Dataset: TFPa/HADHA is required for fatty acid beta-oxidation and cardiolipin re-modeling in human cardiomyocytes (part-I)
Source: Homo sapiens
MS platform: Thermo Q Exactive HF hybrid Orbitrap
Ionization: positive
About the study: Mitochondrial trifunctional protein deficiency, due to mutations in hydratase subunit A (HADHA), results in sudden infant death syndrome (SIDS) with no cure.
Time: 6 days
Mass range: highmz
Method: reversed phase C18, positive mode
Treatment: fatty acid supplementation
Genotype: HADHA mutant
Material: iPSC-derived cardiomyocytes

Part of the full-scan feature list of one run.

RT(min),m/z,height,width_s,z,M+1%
9.57,1524.4225,4.3e4,2,-,-
9.57,1435.9962,4.2e4,2,1,105
9.57,1700.8496,4.0e4,6,-,-
9.57,1642.8912,3.8e4,5,-,-
9.57,1540.9366,3.6e4,3,-,-
9.57,1766.8083,3.3e4,2,-,-
9.58,1510.9748,3.0e5,6,-,-
9.58,1522.4729,2.0e5,8,-,-
9.58,1548.9263,1.9e5,6,-,-
9.58,1635.8714,1.6e5,10,1,118
9.58,1738.4751,1.6e5,3,1,153
9.58,1580.4239,1.5e5,5,1,56
9.58,1203.3342,1.5e5,4,1,120
9.58,1202.3343,1.2e5,4,-,-
9.58,1500.0661,1.2e5,7,1,30
9.58,1639.8849,1.1e5,10,1,70
9.58,1618.9081,9.7e4,7,1,75
9.58,1621.9027,9.6e4,8,-,-
9.58,1561.9398,8.6e4,11,2,142
9.58,1547.4248,7.2e4,5,-,-
9.58,1647.9039,6.9e4,8,-,-
9.58,1651.3836,6.6e4,8,-,-
9.58,1649.8935,6.6e4,5,-,-
9.58,1620.3981,6.5e4,8,-,-
9.58,1599.9080,6.4e4,7,-,-
9.58,1636.3737,6.0e4,1,2,314
9.58,1666.8654,6.0e4,5,-,-
9.58,1633.8822,5.7e4,7,-,-
9.58,1698.8358,5.7e4,6,-,-
9.58,1560.4329,5.3e4,7,-,-
9.58,1585.9073,5.0e4,3,-,-
9.58,1529.9284,4.7e4,3,-,-
9.58,1703.8493,4.6e4,7,-,-
9.58,1634.3892,4.4e4,2,-,-
9.58,1594.3894,4.3e4,2,-,-
9.58,1616.3913,4.3e4,7,-,-
9.58,1768.4836,4.2e4,3,1,81
9.58,1484.0369,4.2e4,6,-,-
9.58,1714.8833,3.4e4,3,-,-
9.58,1591.9245,1.1e5,9,1,96
9.58,1679.3620,4.2e4,5,2,122
9.58,1754.7884,4.1e4,6,-,-
9.58,1768.4937,3.5e4,3,1,97
9.58,1569.4253,4.5e4,7,2,98
9.58,1625.3688,4.4e4,2,-,-
9.58,1605.4081,4.4e4,1,-,-
9.58,1626.8816,3.7e4,3,-,-
9.58,1725.8314,3.4e4,4,-,-
9.58,1670.3699,3.4e4,3,-,-
9.59,1584.4207,4.4e4,4,-,-
9.59,1651.8841,3.9e4,1,-,-
9.59,1546.9547,1.4e5,5,-,-
9.59,1559.9294,6.1e4,4,-,-
9.59,1649.3803,4.9e4,4,-,-
9.59,1704.8573,4.6e4,12,-,-
9.59,1630.8723,3.9e4,1,-,-
9.59,1601.4127,3.4e4,4,-,-
9.59,1586.8794,3.3e4,1,-,-
9.59,1593.4298,5.6e4,6,-,-
9.59,1512.9906,5.5e4,4,-,-
9.60,1666.3539,3.9e4,5,-,-
9.60,1571.4332,3.4e4,4,-,-
9.60,1524.4815,3.8e4,2,-,-
9.60,1511.9872,1.6e5,6,-,-
9.60,1533.4665,1.5e5,7,2,97
9.60,1650.8851,5.0e4,5,1,79
9.61,1483.0378,1.6e5,6,-,-
9.61,1664.8935,8.0e4,10,1,77
9.61,1593.9134,5.2e4,4,-,-
9.61,1540.9591,4.4e4,8,-,-
9.61,1563.9480,7.6e4,9,-,-
9.61,1621.4051,7.1e4,8,1,81
9.61,1569.9512,3.8e4,3,-,-
9.61,1737.8190,3.4e4,4,-,-
9.62,1656.8520,3.7e4,9,-,-
9.62,1523.4816,1.3e5,7,-,-
9.62,1575.4480,4.0e4,3,1,100
9.62,1666.8912,3.8e4,5,-,-
9.62,1535.9748,3.6e4,4,-,-
9.63,1604.9362,1.8e5,10,-,-
9.63,1662.8914,1.2e5,12,-,-
9.63,1606.9364,8.8e4,9,-,-
9.63,1721.8488,7.3e4,12,1,94
9.63,1646.9034,6.5e4,10,-,-
9.63,1605.4322,4.5e4,4,-,-
9.63,1631.9432,3.9e4,6,-,-
9.63,1724.8366,3.5e4,4,-,-
9.63,1779.8068,4.4e4,6,1,110
9.63,1688.8953,3.4e4,5,-,-
9.63,1690.9026,3.3e4,6,-,-
9.64,1545.9740,3.1e5,7,1,94
9.64,1605.9375,1.6e5,10,-,-
9.64,1535.4826,6.3e4,6,-,-
9.64,1524.4933,5.4e4,4,1,38
9.64,1723.8460,4.9e4,8,-,-
9.64,1604.4253,4.6e4,5,-,-
9.64,1630.9544,3.8e4,10,-,-
9.64,1634.8963,3.5e4,3,-,-
9.65,1548.9739,5.3e4,3,-,-
9.69,1548.9943,3.6e4,3,-,-
9.73,1508.0508,4.3e4,6,-,-
9.73,1525.0813,3.5e4,7,-,-
9.74,1571.9952,6.2e4,6,-,-
9.74,1552.0135,3.5e4,7,-,-
9.75,1523.0693,1.0e5,7,1,76
9.75,1507.0529,8.8e4,7,-,-
9.75,1550.0097,7.1e4,6,1,95
9.75,1572.9989,5.8e4,6,-,-
9.75,1528.0292,1.2e5,7,1,85
9.76,1530.0376,5.5e4,6,-,-
9.83,1814.4999,1.6e5,3,-,-
9.83,1469.9398,4.4e4,7,1,82
9.83,1447.9590,4.1e4,8,-,-
9.83,1819.4947,3.4e4,3,-,-
9.84,1473.9730,2.2e5,6,1,87
9.84,1815.4993,1.5e5,3,1,85
9.84,1403.9977,7.9e4,6,1,91
9.84,1553.9151,6.1e4,6,1,91
9.84,1448.9611,3.9e4,8,-,-
9.84,1780.4638,3.3e4,6,-,-
9.84,1451.9953,4.0e5,6,1,86
9.84,1430.0132,3.4e5,6,1,92
9.84,1447.0403,3.3e5,6,1,82
9.84,1495.9584,1.9e5,7,1,88
9.84,1425.9797,9.0e4,7,1,88
9.84,1421.0243,7.8e4,5,1,77
9.84,1812.4998,7.0e4,3,1,173
9.84,1678.4201,5.9e4,5,1,115
9.84,1576.3669,5.3e4,3,1,103
9.84,1653.4082,3.6e4,4,-,-
9.86,1498.4767,4.9e4,5,-,-
9.86,1697.8486,4.6e4,7,1,88
9.86,1807.4841,5.6e4,5,-,-
9.86,1509.4692,4.7e4,5,-,-
9.86,1695.8442,3.7e4,7,-,-
9.86,1604.3903,3.6e4,4,-,-
9.87,1696.8503,4.3e4,7,-,-
9.87,1487.4861,3.3e4,5,2,91
9.87,1521.9735,3.9e5,7,1,89
9.87,1458.0355,3.6e5,5,1,34
9.87,1579.9320,1.5e5,7,1,99
9.87,1704.4352,8.0e4,6,1,123
9.87,1637.8886,6.9e4,7,1,107
9.87,1522.4757,5.9e4,5,1,70
9.87,1602.3839,5.7e4,4,1,111
9.87,1806.4802,5.1e4,5,-,-
9.87,1510.4748,4.3e4,5,2,122
9.87,1832.4955,4.2e4,5,1,136
9.87,1508.9633,3.9e4,7,1,137
9.87,1515.9520,3.8e4,7,1,94
9.87,1499.4844,3.7e4,5,1,124
9.87,1859.5170,3.6e4,4,1,62
9.89,1475.0611,3.3e5,5,1,25
9.89,1730.4500,9.2e4,6,1,124
9.89,1628.4016,7.0e4,4,1,117
9.89,1664.9111,4.7e4,8,1,90
9.89,1781.4671,4.6e4,6,-,-
9.89,1583.9418,3.6e4,7,1,52
9.89,1699.8504,3.4e4,7,-,-
9.90,1756.4648,6.7e4,6,-,-
9.91,1482.0429,1.9e5,6,1,85
9.91,1504.0252,2.0e5,7,1,84
9.91,1499.0694,1.7e5,6,1,65
9.91,1276.3558,1.4e5,4,1,123
9.91,1526.0054,1.3e5,6,1,83
9.91,1757.4688,8.2e4,6,-,-
9.91,1547.9917,8.1e4,9,1,86
9.91,1654.4188,8.0e4,5,1,114
9.91,1606.9544,6.6e4,7,1,78
9.91,1630.4089,4.5e4,5,-,-
9.91,1782.4793,4.1e4,9,-,-
9.96,1680.4355,7.2e4,7,1,119
9.98,1706.4509,9.0e4,5,1,119
9.98,1783.4855,4.7e4,14,-,-
10.00,1735.4778,3.5e4,4,-,-
10.01,1732.4665,1.1e5,4,1,120
10.01,1368.1624,5.1e4,3,1,98
10.08,1886.5281,4.3e4,4,1,153
10.09,1808.4980,4.6e4,5,-,-
10.09,1834.5134,4.1e4,4,-,-
10.10,1809.5020,5.4e4,5,-,-
10.10,1835.5178,5.0e4,4,-,-
10.11,1861.5330,3.5e4,5,-,-
10.12,1430.0049,5.6e4,9,-,-
10.14,1427.9958,1.3e5,7,1,82
10.14,1406.0136,1.1e5,9,1,83
10.14,1423.0408,1.0e5,9,1,80
10.14,1449.9760,8.1e4,8,1,85
10.14,1471.9587,6.7e4,7,1,87
10.14,1706.4515,6.0e4,4,1,121
10.14,1680.4354,3.4e4,4,1,115
10.20,1242.1137,6.0e4,3,1,83
10.20,1480.0251,1.2e5,9,1,84
10.20,1454.0105,1.0e5,11,1,85
10.20,1449.0556,7.8e4,9,1,74
10.20,1433.0320,7.7e4,9,1,49
10.20,1502.0049,7.3e4,9,1,87
10.20,1523.9891,6.0e4,9,1,81
10.20,1270.1356,5.0e4,4,-,-
10.21,1268.1290,1.1e5,4,1,97
10.23,1758.4803,1.5e5,4,1,122
10.23,1350.3737,1.1e5,4,1,134
10.23,1432.0282,9.0e4,9,-,-
10.24,1784.4957,3.7e5,4,1,128
10.24,1862.5418,2.5e5,4,1,134
10.24,1458.0433,1.6e5,7,1,83
10.24,1475.0701,1.5e5,7,1,75
10.24,1484.0580,5.9e4,6,1,89
10.24,1501.0846,5.4e4,5,1,79
10.24,1805.5585,4.2e4,4,1,139
10.24,1506.0397,4.0e4,9,1,82
10.25,1888.5567,6.2e4,5,1,122
10.25,1294.1436,5.1e4,3,-,-
10.25,1831.5731,4.3e4,3,1,135
10.26,1295.1467,4.4e4,4,-,-
10.27,1682.4465,1.4e5,3,1,125
10.27,1890.5652,5.6e4,4,1,41
10.27,1708.4632,3.9e5,3,1,118
10.28,1451.2823,4.6e4,3,1,54
10.28,1729.5284,4.2e4,3,-,-
10.28,1730.5292,5.0e4,4,-,-
10.28,1450.2787,4.6e4,3,-,-
10.29,1760.4933,4.3e5,5,-,-
10.29,1606.4161,2.0e5,3,1,107
10.29,1476.2942,7.8e4,4,1,109
10.29,1320.1586,5.2e4,3,1,102
10.29,1756.5442,3.7e4,6,-,-
10.31,1627.4768,7.1e4,4,1,120
10.31,1502.3096,6.2e4,3,1,100
10.31,1217.9876,5.7e4,4,1,88
10.31,1662.4603,1.0e5,4,-,-
10.32,1653.4921,1.3e5,4,1,110
10.32,1244.0024,9.0e4,5,1,78
10.34,1787.5109,3.7e5,8,-,-
10.34,1679.5073,2.7e5,4,1,108
10.34,1726.4490,5.6e4,4,-,-
10.34,1608.3692,4.1e4,2,1,109
10.34,1700.4365,3.8e4,4,1,129
10.35,1826.3906,3.3e4,4,1,131
10.36,1796.4522,9.6e4,4,1,72
10.36,1727.4534,6.9e4,4,1,75
10.36,1768.4236,6.0e4,4,1,127
10.36,1852.4076,5.7e4,3,1,103
10.36,1737.7042,5.3e4,1,-,-
10.36,1711.6862,4.7e4,1,-,-
10.36,1828.3943,4.7e4,4,1,89
10.36,1469.0180,4.5e4,6,-,-
10.36,1938.3872,4.1e4,4,-,-
10.36,1748.4946,3.7e4,6,1,120
10.36,1736.7624,3.5e4,1,1,120
10.36,1774.5085,3.5e4,6,1,121
10.38,1798.4584,3.9e4,3,-,-
10.38,1804.4919,3.6e4,4,1,120
10.38,1709.5441,3.5e4,3,-,-
10.38,1733.5449,4.1e5,4,1,36
10.38,1752.4641,6.9e4,4,1,115
10.38,1778.4807,5.8e4,4,1,119
10.38,1757.5543,3.9e5,4,1,118
10.38,1813.5277,3.2e5,6,-,-
10.38,1783.5689,1.6e5,4,1,118
10.38,1794.4464,7.6e4,3,1,141
10.38,1270.0183,7.1e4,7,1,102
10.38,1820.4665,6.8e4,4,1,136
10.38,1856.4114,4.5e4,4,-,-
10.38,1878.4279,4.2e4,4,1,141
10.38,1939.3840,3.9e4,4,-,-
10.38,1470.0231,3.3e4,6,-,-
10.39,1472.0466,4.1e4,7,-,-
10.39,1906.4490,3.9e4,4,1,78
10.39,1846.4842,3.7e4,4,1,118
10.40,1882.4304,3.6e4,4,-,-
10.40,1838.5408,2.2e5,6,1,125
10.41,1864.5568,1.5e5,5,1,130
10.41,1296.0346,6.4e4,8,1,89
10.41,1890.5750,5.7e4,4,1,123
10.50,1724.4972,4.4e4,7,-,-
10.51,1424.3918,8.8e4,4,1,133
10.53,1776.5283,7.4e4,6,1,125
10.53,1750.5124,7.2e4,6,1,126
10.53,1725.5007,5.2e4,6,1,69
10.53,1802.5436,4.7e4,6,1,129
10.57,1866.5730,3.5e5,9,1,133
10.57,1762.5105,3.3e5,4,1,123
10.57,1783.5733,8.3e4,4,-,-
10.57,1812.6029,3.8e4,4,-,-
10.57,1759.5648,3.3e4,3,-,-
10.58,1736.4947,9.2e4,4,1,112
10.58,1861.6192,3.6e4,9,1,138
10.59,1784.5752,1.1e5,4,1,58
10.59,1835.6043,7.3e4,7,1,142
10.59,1757.5587,3.9e4,4,1,128
10.59,1809.5881,9.9e4,4,1,136
10.63,1918.6050,4.9e4,5,-,-
10.64,1892.5886,1.6e5,9,1,134
10.64,1919.6082,6.8e4,4,1,77
10.64,1322.0529,5.3e4,7,1,94
10.67,1828.5605,3.9e4,3,1,120
10.67,1713.4903,1.5e5,2,-,-
10.67,1246.0175,9.1e4,3,1,94
10.67,1746.5166,6.9e4,2,-,-
10.67,1695.4842,4.8e4,2,1,76
10.67,1748.5310,4.7e4,1,-,-
10.67,1220.0019,4.2e4,2,1,83
10.68,1721.5056,8.0e4,2,1,65
10.68,1272.0328,5.1e4,5,-,-
10.68,1726.5066,4.1e4,2,1,129
10.69,1636.4603,2.5e5,3,1,113
10.69,1733.5523,1.2e5,3,1,119
10.69,1804.4041,3.3e4,2,1,122
10.69,1759.5716,2.8e5,2,1,124
10.69,1778.5405,9.4e4,3,1,138
10.69,1752.5216,7.6e4,3,1,130
10.69,1848.4950,4.7e4,2,1,99
10.69,1891.3768,3.5e4,2,1,130
10.70,1785.5872,2.7e5,2,1,135
10.70,1772.4517,1.9e5,3,1,170
10.70,1506.3392,1.8e5,5,1,97
10.70,1730.4825,1.4e5,5,1,127
10.70,1811.6020,1.4e5,3,1,122
10.70,1631.5079,1.1e5,3,1,135
10.70,1704.4666,9.5e4,2,1,119
10.70,1480.3252,9.3e4,4,1,103
10.70,1804.5430,6.6e4,4,1,117
10.70,1324.1858,6.5e4,2,-,-
10.70,1830.4171,6.0e4,3,1,131
10.70,1451.9888,5.9e4,5,-,-
10.70,1273.0351,5.4e4,4,-,-
10.70,1469.0175,4.7e4,4,1,75
10.70,1678.4449,3.8e4,2,1,100
10.70,1822.4768,3.6e4,1,-,-
10.70,1719.5220,2.5e5,5,1,27
10.70,1757.4965,1.8e5,6,-,-
10.70,1746.4213,1.0e5,2,1,131
10.70,1856.4326,5.8e4,6,1,153
10.70,1455.0098,3.5e4,4,-,-
10.71,1321.2384,1.2e5,5,-,-
10.71,1714.7135,1.1e5,5,-,-
10.71,1714.7707,8.1e4,5,1,127
10.71,1716.6420,7.5e4,5,-,-
10.71,1831.5693,4.8e4,5,-,-
10.71,1715.8547,3.5e4,4,-,-
10.72,1756.4958,1.6e5,6,-,-
10.72,1802.4835,1.3e5,4,1,53
10.72,1829.5047,6.0e4,5,-,-
10.72,1471.0300,5.0e4,7,-,-
10.72,1733.4906,4.3e4,3,-,-
10.72,1902.5246,3.5e4,3,-,-
10.73,1535.3590,3.5e4,2,-,-
10.73,1745.5375,3.3e5,5,1,20
10.73,1294.2196,1.1e5,5,1,51
10.73,1740.7928,9.6e4,5,-,-
10.73,1742.7993,7.5e4,5,-,-
10.73,1736.8397,6.4e4,4,-,-
10.74,1298.1687,3.8e4,4,-,-
10.75,1824.4965,2.7e5,5,1,117
10.75,1798.4750,2.5e5,5,1,155
10.75,1319.2322,2.4e5,5,1,107
10.75,1869.5927,1.7e5,9,-,-
10.75,1532.3555,1.7e5,5,1,108
10.75,1782.5070,1.5e5,6,1,117
10.75,1740.7357,1.4e5,5,-,-
10.75,1808.5186,1.4e5,4,1,108
10.75,1293.2169,1.4e5,4,-,-
10.75,1741.7987,1.3e5,5,-,-
10.75,1758.5026,1.2e5,6,1,52
10.75,1884.4590,1.1e5,6,-,-
10.75,1741.6573,1.1e5,5,-,-
10.75,1854.5226,8.4e4,4,1,47
10.75,1766.8159,8.3e4,6,1,129
10.75,1834.5291,8.0e4,5,1,99
10.75,1838.6143,7.2e4,4,-,-
10.75,1911.4760,6.5e4,3,-,-
10.75,1741.8810,6.1e4,4,-,-
10.75,1365.4199,4.8e4,1,-,-
10.75,1864.6271,4.6e4,2,-,-
10.75,1322.2435,4.5e4,1,-,-
10.75,1918.3937,3.9e4,2,-,-
10.76,1767.7580,1.5e5,4,-,-
10.76,1793.8386,4.5e4,3,-,-
10.76,1876.5240,3.7e4,4,1,162
10.77,1850.5132,1.3e5,3,1,151
10.77,1325.1932,7.0e4,2,1,49
10.77,1882.4531,6.1e4,4,1,173
10.77,1454.0059,5.9e4,3,-,-
10.77,1942.4167,5.7e4,4,1,79
10.77,1836.5355,5.6e4,4,-,-
10.77,1894.6054,5.2e4,8,-,-
10.77,1912.4752,4.5e4,3,1,79
10.77,1967.4298,4.0e4,3,1,104
10.77,1908.4702,5.8e4,4,1,128
10.77,1299.1742,4.8e4,2,1,51
10.77,1863.6270,4.1e4,3,-,-
10.77,1885.4551,8.2e4,3,1,85
10.77,1467.0002,3.6e4,3,-,-
10.77,1804.5578,3.5e4,4,-,-
10.78,1814.6182,3.0e5,4,1,61
10.78,1498.4092,1.4e5,4,1,130
10.78,1558.3691,8.1e4,3,1,111
10.78,1944.4158,4.2e4,3,1,53
10.78,1941.4132,4.2e4,3,-,-
